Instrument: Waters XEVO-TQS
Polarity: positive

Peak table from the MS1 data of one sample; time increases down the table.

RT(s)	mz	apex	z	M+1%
79	102.110	7.7e6	-	-
79	111.396	7.5e6	-	-
79	110.883	6.6e6	-	-
79	110.627	6.3e6	-	-
79	148.282	6.2e6	-	-
79	111.203	6.1e6	-	-
79	224.165	6.0e6	-	-
79	111.011	5.9e6	-	-
79	100.445	5.9e6	-	-
79	110.691	5.8e6	-	-
79	224.229	5.6e6	-	-
79	110.819	5.6e6	-	-
79	128.110	5.4e6	-	-
79	102.430	5.3e6	-	-
79	127.918	5.2e6	-	-
79	143.928	5.1e6	-	-
79	224.293	5.0e6	-	-
79	143.159	4.7e6	-	-
79	177.291	4.5e6	-	-
79	149.243	3.7e6	-	-
81	223.973	6.2e6	-	-
81	149.307	5.8e6	-	-
81	171.272	5.8e6	-	-
81	149.051	5.7e6	-	-
81	224.101	5.5e6	-	-
81	143.031	5.0e6	-	-
81	128.174	4.5e6	-	-
81	177.099	4.4e6	-	-
81	123.435	4.4e6	-	-
81	88.085	4.3e6	-	-
81	84.114	4.3e6	-	-
81	142.775	4.1e6	-	-
81	177.035	3.9e6	-	-
81	142.711	3.6e6	-	-
81	293.448	3.6e6	-	-
83	130.992	1.6e7	-	-
83	130.928	1.6e7	-	-
83	144.248	1.5e7	-	-
83	131.120	1.4e7	-	-
83	131.184	1.4e7	-	-
